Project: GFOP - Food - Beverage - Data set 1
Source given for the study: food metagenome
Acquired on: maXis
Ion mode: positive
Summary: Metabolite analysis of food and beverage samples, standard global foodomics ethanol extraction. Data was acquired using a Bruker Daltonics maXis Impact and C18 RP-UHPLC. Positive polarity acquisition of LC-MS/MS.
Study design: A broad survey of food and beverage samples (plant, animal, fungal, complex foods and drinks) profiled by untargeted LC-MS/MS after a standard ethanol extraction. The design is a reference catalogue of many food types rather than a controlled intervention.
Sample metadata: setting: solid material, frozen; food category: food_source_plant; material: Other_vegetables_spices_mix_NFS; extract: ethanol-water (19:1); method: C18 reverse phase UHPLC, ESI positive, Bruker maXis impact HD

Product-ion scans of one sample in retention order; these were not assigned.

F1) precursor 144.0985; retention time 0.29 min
144.0983 ... 10000, 84.0787 ... 9082
82.0633 ... 6187, 100.0732 ... 4204
142.1190 ... 2637, 98.0930 ... 689
102.0522 ... 585

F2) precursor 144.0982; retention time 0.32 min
82.0632 ... 10000, 84.0783 ... 9175
144.0977 ... 6768, 100.0728 ... 6533
142.1201 ... 3352, 142.0452 ... 1122
86.0571 ... 809, 98.0935 ... 602
85.0826 ... 541, 124.0376 ... 526

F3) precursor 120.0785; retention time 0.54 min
103.0531 ... 10000, 91.0525 ... 6821
105.0439 ... 1465, 104.0551 ... 1289
120.0804 ... 1289, 118.0636 ... 1218
77.0380 ... 918, 102.0470 ... 794
92.0529 ... 534

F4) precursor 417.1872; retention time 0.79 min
148.1095 ... 10000, 176.1048 ... 2322
163.0350 ... 1962, 381.1649 ... 1744
315.1279 ... 1246, 175.1203 ... 1129
149.1116 ... 989, 363.1566 ... 890
164.0428 ... 886, 120.0770 ... 864
146.0944 ... 690, 317.1503 ... 690
345.1425 ... 603, 235.1129 ... 560
382.1638 ... 560, 273.1630 ... 547
164.1060 ... 538, 299.1337 ... 508
191.1154 ... 504, 134.0903 ... 486
353.1714 ... 404

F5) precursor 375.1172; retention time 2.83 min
375.1174 ... 10000, 285.0833 ... 1062
329.1145 ... 243, 373.1517 ... 234

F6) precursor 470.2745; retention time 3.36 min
308.2204 ... 10000, 470.2760 ... 7207
309.2257 ... 1792, 317.0857 ... 1044
175.0319 ... 834, 207.0648 ... 670
178.0712 ... 611, 467.1984 ... 611
248.1559 ... 551, 220.1313 ... 545
468.2195 ... 519, 137.0559 ... 512
191.0805 ... 512, 250.0882 ... 506

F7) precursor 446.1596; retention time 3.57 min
329.0652 ... 10000, 299.0527 ... 5352
413.0878 ... 3003, 431.1008 ... 1987
353.0671 ... 1957, 395.0725 ... 1594
300.0620 ... 1415, 257.0946 ... 1224
330.0645 ... 1188, 359.0736 ... 1132
147.0407 ... 991, 339.0838 ... 972
280.1010 ... 936, 273.1235 ... 769
153.0703 ... 757, 154.0632 ... 689
317.1148 ... 652, 313.0697 ... 646
311.0506 ... 640, 151.0392 ... 622
177.0529 ... 560, 112.1091 ... 535
383.0860 ... 535, 180.0658 ... 523
367.0831 ... 511, 135.0777 ... 486
162.0177 ... 480, 194.1181 ... 480

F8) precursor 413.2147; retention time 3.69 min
413.2130 ... 10000, 411.1982 ... 1638
177.0543 ... 684, 219.0959 ... 634
136.0575 ... 255, 138.0648 ... 249
145.0236 ... 236

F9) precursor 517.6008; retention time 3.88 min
177.0520 ... 10000, 145.0262 ... 1759
178.0562 ... 1594, 498.1751 ... 1031
480.1615 ... 984, 151.0362 ... 606
396.1451 ... 598, 365.1014 ... 567
160.0758 ... 523, 195.0618 ... 511
449.1235 ... 511, 136.0740 ... 476
462.1519 ... 457, 137.0569 ... 453

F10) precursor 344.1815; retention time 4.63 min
344.1810 ... 10000, 314.1677 ... 812
175.0704 ... 483, 119.0863 ... 346
105.0684 ... 317, 135.0745 ... 317

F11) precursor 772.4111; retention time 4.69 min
454.1912 ... 10000, 772.4130 ... 4109
436.1798 ... 3206, 455.1913 ... 2456
292.1365 ... 2314, 418.1701 ... 825
130.0835 ... 656, 400.1603 ... 619
437.1816 ... 591, 189.1631 ... 586
560.2847 ... 577, 283.2053 ... 510
121.1002 ... 495, 119.0830 ... 490
149.1308 ... 454, 161.1302 ... 454
95.0846 ... 439, 127.0358 ... 436
274.1275 ... 436, 456.2000 ... 417
542.2755 ... 402

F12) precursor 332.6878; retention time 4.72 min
302.1602 ... 10000, 310.6703 ... 1388
315.1698 ... 1159, 324.1750 ... 1144
142.0742 ... 622, 323.6775 ... 622
121.1008 ... 580, 303.1612 ... 572
133.1013 ... 551, 198.0830 ... 544

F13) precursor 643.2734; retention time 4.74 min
640.4394 ... 10000, 272.0643 ... 7612
423.0813 ... 5796, 641.4424 ... 5439
298.2122 ... 3789, 227.1726 ... 3604
129.0998 ... 3406, 230.1492 ... 2534
622.4292 ... 2400, 261.0269 ... 2310
279.0373 ... 2251, 185.1276 ... 2097
643.2753 ... 1876, 177.0513 ... 1860
527.3564 ... 1750, 159.1144 ... 1694
147.0395 ... 1572, 641.2703 ... 1545
177.1263 ... 1392, 299.2045 ... 1356
343.2340 ... 1324, 133.0990 ... 1309
199.1766 ... 1257, 191.0365 ... 1241
399.2598 ... 1234, 145.0986 ... 1202
483.1042 ... 1198, 612.4461 ... 1194

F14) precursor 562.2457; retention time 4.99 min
279.0361 ... 10000, 261.0263 ... 8057
405.0692 ... 4070, 467.1067 ... 3992
393.0696 ... 2900, 321.0474 ... 2676
219.0156 ... 2654, 201.0037 ... 1923
489.2389 ... 1720, 147.1154 ... 1716
237.0247 ... 1615, 185.0116 ... 1604
121.0986 ... 1503, 93.0668 ... 1320
85.0272 ... 1289, 161.1299 ... 1282
377.0726 ... 1192, 280.0381 ... 1143
331.0682 ... 1136, 107.0843 ... 1075
145.0968 ... 1075, 119.0824 ... 1049
271.2375 ... 1031, 562.2517 ... 1016
317.0532 ... 948, 305.0516 ... 933
389.0726 ... 922, 262.0310 ... 919

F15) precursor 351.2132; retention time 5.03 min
351.2116 ... 10000, 137.0548 ... 2179
138.0962 ... 1221, 109.0965 ... 998
137.0952 ... 837, 120.0782 ... 820
165.0884 ... 728, 349.1948 ... 642
133.0926 ... 487, 333.2073 ... 487
95.0847 ... 436

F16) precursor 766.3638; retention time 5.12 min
430.1333 ... 10000, 268.0783 ... 9380
250.0679 ... 6851, 431.1341 ... 2927
124.0356 ... 2023, 269.0826 ... 1622
448.1409 ... 1594, 427.2722 ... 1494
127.0355 ... 1467, 106.0270 ... 1101
251.0729 ... 977, 145.0476 ... 836
286.0932 ... 807, 232.0611 ... 718
468.2072 ... 638, 85.0267 ... 621
84.0785 ... 549, 121.0979 ... 549
119.0836 ... 535, 109.0994 ... 532
161.1322 ... 521, 107.0840 ... 500
189.1590 ... 487, 149.1275 ... 456
145.0970 ... 442, 147.0400 ... 438
279.0413 ... 421, 144.0985 ... 411

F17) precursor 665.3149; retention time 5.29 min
363.0883 ... 10000, 665.3140 ... 9380
365.1040 ... 6011, 145.0471 ... 2158
163.0568 ... 2083, 375.2110 ... 1573
364.0905 ... 1503, 127.0377 ... 991
85.0270 ... 697, 366.1094 ... 661

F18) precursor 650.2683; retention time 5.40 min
145.0464 ... 10000, 127.0364 ... 5176
163.0580 ... 4978, 177.0530 ... 3137
325.1110 ... 2345, 324.2447 ... 2233
85.0268 ... 1726, 353.2283 ... 1501
279.0370 ... 1484, 647.3721 ... 995
375.2109 ... 844, 261.0263 ... 827
115.0362 ... 709, 178.0550 ... 686
648.3801 ... 658, 109.0275 ... 635
329.0477 ... 551, 201.0031 ... 540
149.1299 ... 529, 129.0504 ... 518
97.0267 ... 484, 321.0461 ... 484
146.0507 ... 467, 119.0785 ... 461
159.1164 ... 444, 161.1326 ... 433
351.2142 ... 428

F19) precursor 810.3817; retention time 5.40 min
177.0522 ... 10000, 323.1101 ... 4468
549.2861 ... 2278, 145.0472 ... 1621
639.3257 ... 1333, 550.2925 ... 1289
85.0262 ... 1183, 549.7872 ... 1133
147.0628 ... 1127, 639.8230 ... 1045
135.1133 ... 1020, 178.0577 ... 983
481.1852 ... 970, 355.1613 ... 895
163.0595 ... 876, 324.1151 ... 858
129.0529 ... 814, 145.0278 ... 814
721.3523 ... 782, 810.3729 ... 782
341.1443 ... 770, 391.1764 ... 726
107.0852 ... 720, 325.1091 ... 720
720.3478 ... 720, 468.2038 ... 676
109.0972 ... 663, 279.0353 ... 651

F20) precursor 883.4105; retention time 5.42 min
712.3511 ... 10000, 712.8528 ... 7671
713.3549 ... 4253, 883.4091 ... 2250
713.8578 ... 1931, 279.0366 ... 1573
678.3190 ... 1042, 639.3200 ... 1029
261.0248 ... 1003, 321.0450 ... 927
678.8218 ... 898, 454.1891 ... 897
135.1131 ... 886, 489.2533 ... 886
561.2391 ... 863, 121.0985 ... 844
579.2440 ... 803, 714.3604 ... 794
568.2247 ... 719, 541.2900 ... 717
107.0831 ... 712, 639.8276 ... 697
161.1302 ... 674, 363.0885 ... 673
129.0521 ... 659, 545.2432 ... 641
109.0993 ... 626, 635.3094 ... 620

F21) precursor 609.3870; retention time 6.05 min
316.1864 ... 10000, 317.1893 ... 1913
137.0577 ... 1195

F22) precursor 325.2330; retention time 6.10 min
137.0570 ... 10000, 226.1089 ... 5166
208.0986 ... 3826, 244.1203 ... 2954
138.0602 ... 1274, 122.0336 ... 1263
227.1129 ... 916, 325.2345 ... 507

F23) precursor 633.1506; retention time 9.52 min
633.1488 ... 10000, 357.0706 ... 920
358.0648 ... 641, 301.0605 ... 560
356.0697 ... 557, 373.0902 ... 327
224.0642 ... 317, 300.0556 ... 317
283.0435 ... 308, 287.0028 ... 308
223.0587 ... 289, 267.9974 ... 289
355.0740 ... 289, 299.0677 ... 283
343.0103 ... 258, 91.0580 ... 240

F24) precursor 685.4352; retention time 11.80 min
685.4354 ... 10000, 216.9222 ... 190
158.9595 ... 102, 226.9442 ... 75

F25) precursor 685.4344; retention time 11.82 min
685.4367 ... 10000, 671.1154 ... 1198
216.9221 ... 956, 226.9473 ... 555
